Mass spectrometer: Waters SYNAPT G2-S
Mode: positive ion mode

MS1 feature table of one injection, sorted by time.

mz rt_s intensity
107.085 225 1.3e3
275.125 225 1.3e3
368.149 225 1.2e3
466.169 225 1.2e3
151.111 225 1.2e3
121.101 225 7.2e2
309.130 225 6.9e2
131.085 225 6.4e2
113.986 225 5.7e2
306.132 225 4.8e2
109.065 225 4.8e2
163.076 225 4.4e2
123.044 225 4.4e2
173.133 225 4.2e2
123.081 225 4.2e2
111.081 225 3.6e2
267.142 225 3.6e2
299.055 226 6.1e3
210.110 226 2.9e3
413.195 226 2.9e3
226.075 226 1.7e3
273.111 226 1.6e3
291.121 226 1.5e3
286.106 226 1.3e3
232.092 226 7.7e2
147.081 226 7.4e2
278.137 226 6.9e2
193.086 226 6.5e2
301.071 226 6.1e2
311.143 226 5.7e2
247.169 226 4.4e2
228.091 226 4.3e2
205.121 226 4.3e2
175.112 226 3.8e2
209.117 228 3.7e3
411.162 228 2.4e3
163.112 228 9.4e2
149.096 228 7.4e2
191.143 228 6.2e2
407.168 228 3.9e2
295.190 228 3.7e2
507.112 229 3.6e3
331.081 229 1.3e3
397.181 229 8.2e2
455.187 229 4.0e2
125.096 230 3.4e3
220.137 230 1.5e3
143.107 230 1.2e3
156.065 230 6.4e2
203.110 231 5.1e3
251.164 231 2.8e3
237.109 231 5.4e2
238.145 231 4.7e2
291.156 232 4.9e3
249.073 232 4.2e3
167.070 232 3.5e3
121.065 232 3.2e3
249.146 232 2.8e3
233.153 232 1.4e3
215.143 232 7.0e2
293.136 233 2.0e3
477.102 233 1.7e3
265.143 233 1.7e3
247.133 233 1.7e3
219.139 233 1.0e3
201.127 233 7.0e2
194.118 233 6.2e2
343.222 233 6.0e2
443.131 233 5.8e2
265.104 233 4.5e2
151.075 233 4.1e2
197.117 233 3.8e2
266.139 234 2.0e3
516.248 234 1.5e3
376.269 234 1.3e3
263.127 234 1.3e3
398.253 234 8.1e2
245.117 234 6.6e2
370.221 234 6.2e2
223.170 234 5.1e2
226.144 234 4.5e2
288.121 234 3.7e2
457.204 234 3.6e2
582.217 235 1.6e3
416.264 235 8.0e2
411.199 235 4.8e2
357.087 236 1.3e3
344.243 236 5.7e2
527.048 236 4.7e2
538.230 236 3.9e2
395.162 237 9.1e2
461.105 238 7.4e2
277.143 238 5.2e2
249.147 239 1.7e3
137.060 239 4.6e2
371.167 239 4.4e2
291.121 239 3.6e2
288.070 240 7.7e2
164.107 241 1.8e3
328.121 241 6.3e2
285.152 241 3.9e2
166.086 242 1.2e3
226.108 242 9.5e2
325.144 242 6.0e2
264.121 244 7.2e3
135.117 244 6.1e3
413.154 244 4.7e3
392.227 244 4.4e3
325.176 244 2.7e3
224.128 244 2.3e3
177.127 244 2.2e3
265.144 244 2.1e3
295.188 244 1.7e3
107.086 244 1.3e3
248.089 244 1.3e3
149.132 244 1.1e3
213.150 244 1.0e3
280.094 244 1.0e3
133.101 244 1.0e3
457.203 244 9.4e2
121.101 244 9.1e2
295.152 244 7.4e2
247.133 244 7.2e2
125.060 244 7.0e2
321.167 244 6.5e2
118.065 244 6.5e2
242.138 244 6.2e2
419.166 244 5.9e2
309.167 244 5.7e2
131.085 244 5.0e2
339.179 244 4.2e2
415.193 244 3.9e2
311.183 244 3.6e2
223.169 245 1.8e3
444.222 245 1.6e3
149.097 245 1.4e3
463.087 245 8.3e2
258.170 245 7.2e2
137.096 245 7.1e2
223.094 245 6.4e2
249.112 245 6.2e2
205.159 245 5.0e2
151.075 245 5.0e2
368.206 245 4.7e2
281.173 245 4.4e2
223.132 245 4.0e2
165.055 246 1.6e3
349.125 246 1.2e3
165.091 246 1.1e3
207.065 246 1.0e3
239.059 246 7.5e2
267.121 246 7.4e2
163.112 246 5.8e2
253.145 246 5.2e2
309.170 246 4.5e2
347.114 247 1.3e3
385.146 247 5.1e2
169.122 247 3.9e2
207.100 247 3.6e2
459.092 248 1.5e3
270.171 248 8.7e2
252.159 248 7.0e2
283.060 248 5.6e2
485.119 249 1.1e3
309.086 249 1.1e3
243.101 249 9.2e2
135.117 249 5.4e2
211.169 249 4.1e2
160.964 249 3.6e2
325.150 250 2.3e3
229.122 250 1.8e3
177.164 250 8.2e2
460.216 250 7.6e2
411.199 250 6.5e2
195.137 251 1.1e3
308.147 251 1.1e3
240.160 251 6.2e2
463.184 251 5.4e2
171.149 251 4.3e2
233.079 252 1.0e3
220.171 252 8.2e2
385.182 252 6.0e2
149.060 252 4.9e2
411.161 252 4.3e2
268.155 253 7.8e2
151.112 253 7.6e2
647.271 253 3.6e2
251.162 255 2.8e3
793.440 255 1.5e3
175.148 255 4.0e2
372.238 256 2.3e3
152.107 256 4.9e2
264.121 256 4.8e2
173.133 257 1.3e3
133.101 257 8.3e2
240.102 257 7.5e2
223.094 257 4.8e2
191.143 258 3.3e3
485.191 258 2.4e3
309.159 258 1.9e3
423.135 258 8.7e2
407.167 260 3.4e3
367.174 260 1.1e3
209.153 260 1.1e3
301.071 260 8.0e2
109.065 260 6.4e2
231.137 260 6.0e2
135.081 260 5.2e2
319.152 260 3.9e2
237.146 261 3.4e3
308.147 261 1.2e3
476.192 261 9.0e2
130.050 261 7.2e2
167.107 261 6.4e2
181.123 261 4.5e2
207.100 262 9.3e2
433.172 262 4.1e2
250.144 263 5.0e2
137.987 263 4.2e2
379.135 264 1.1e3
268.154 264 1.1e3
151.112 264 6.2e2
226.074 264 5.6e2
281.116 264 5.2e2
286.107 265 6.1e2
451.123 265 5.2e2
299.055 266 8.1e3
275.091 266 1.9e3
205.122 266 5.5e2
497.068 266 5.1e2
251.128 266 4.6e2
291.120 266 3.5e2
299.091 269 5.6e2
293.021 269 4.5e2
247.132 269 4.0e2
227.071 269 3.9e2
277.047 270 7.1e3
364.139 270 2.3e3
325.212 270 2.1e3
239.058 270 1.3e3
156.015 270 6.0e2
531.104 270 5.6e2
223.094 270 5.5e2
141.958 270 4.2e2
165.092 270 4.1e2
199.075 270 3.5e2
412.142 271 7.2e3
390.121 271 1.5e3
458.201 271 9.3e2
265.143 271 9.2e2
173.082 271 7.9e2
188.106 271 7.6e2
360.146 271 7.4e2
197.063 271 6.0e2
322.126 271 4.6e2
720.417 271 3.6e2
257.081 272 7.8e3
372.238 272 1.0e3
163.039 272 7.7e2
396.112 272 7.5e2
123.044 272 7.0e2
395.074 272 6.3e2
267.157 272 5.3e2
121.065 272 3.9e2
304.116 272 3.6e2
144.992 273 1.0e3
273.075 273 4.5e2
130.008 273 3.7e2
353.065 275 1.0e3
353.033 275 3.9e2
214.917 275 3.7e2
235.133 276 3.9e2
226.144 277 1.5e3
266.137 277 8.6e2
406.185 278 1.9e3
232.181 278 9.4e2
272.149 278 5.4e2
276.170 278 4.9e2
150.091 279 1.5e3
168.102 279 5.5e2
209.116 280 4.3e2
285.075 281 2.2e3
253.177 281 1.1e3
447.090 282 9.4e2
799.178 282 4.2e2
269.081 283 7.1e3
467.094 283 1.3e3
193.158 283 6.5e2
447.093 283 6.5e2
233.153 283 5.8e2
409.182 283 5.0e2
165.128 283 3.8e2
201.148 284 1.0e3
175.149 284 6.6e2
147.117 284 4.9e2
222.110 284 4.5e2
236.130 284 3.5e2
301.074 287 4.7e2
287.054 288 1.6e3
239.059 288 1.3e3
323.182 288 5.1e2
251.138 288 4.8e2
145.030 288 4.6e2
165.091 288 3.7e2
327.122 289 1.7e3
238.075 289 9.7e2
285.111 289 6.0e2
397.125 289 5.5e2
298.107 289 4.8e2
345.131 289 4.7e2
301.070 289 4.3e2
200.128 290 2.8e3
125.096 290 8.0e2
249.147 290 7.7e2
125.986 290 5.8e2
233.081 291 3.7e2
267.156 292 1.9e3
149.060 292 9.3e2
345.188 292 4.8e2
367.011 292 3.6e2
323.058 293 3.7e3
102.013 293 5.2e2
286.201 294 6.7e2
367.022 294 6.7e2
226.053 295 9.4e2
400.111 295 5.9e2
289.107 295 4.9e2
482.163 295 4.4e2
267.134 295 4.0e2
344.153 296 1.5e3
384.144 296 5.6e2
141.959 296 4.9e2
205.121 296 3.5e2
473.231 297 1.2e3
475.124 297 1.1e3
299.091 297 7.7e2
233.118 297 5.1e2
253.143 297 4.5e2
135.080 297 4.0e2
268.157 297 3.9e2
193.122 297 3.7e2
417.154 299 2.1e3
131.003 299 3.6e2
463.183 300 3.2e3
164.107 300 1.8e3
339.053 300 1.2e3
441.202 300 1.0e3
479.157 300 7.5e2
182.118 300 6.4e2
150.092 301 1.3e3
362.163 301 1.2e3
232.094 301 8.7e2
113.963 301 5.9e2
130.065 301 5.1e2
159.957 301 4.8e2
209.117 302 2.4e3
411.162 302 2.3e3
153.054 302 1.9e3
194.118 302 1.1e3
107.049 302 1.0e3
191.107 302 8.1e2
116.976 302 5.8e2
222.112 302 5.0e2
251.162 303 2.4e3
445.203 303 2.0e3
440.248 303 1.7e3
230.118 303 7.5e2
221.154 303 4.1e2
213.021 303 3.7e2
200.128 304 4.1e3
125.096 304 4.6e2
252.123 304 4.3e2
265.083 305 5.2e2
433.173 306 1.2e3
237.149 306 1.0e3
219.138 306 7.8e2
225.109 308 3.0e3
396.237 308 2.5e3
123.044 308 1.7e3
259.097 308 1.0e3
241.075 309 2.1e3
301.107 309 1.3e3
240.159 312 2.3e3
271.096 313 2.5e3
447.127 314 2.0e3
243.101 315 2.2e3
361.005 315 1.8e3
421.036 315 8.4e2
241.075 322 2.4e3
225.110 323 3.1e3
727.363 330 1.8e3
266.137 331 2.2e3
372.167 331 2.0e3
352.020 332 1.1e3
235.133 334 2.1e3
351.016 335 6.1e3
177.164 337 2.8e3
301.071 338 3.6e3
209.117 341 6.1e3
344.152 342 5.6e3
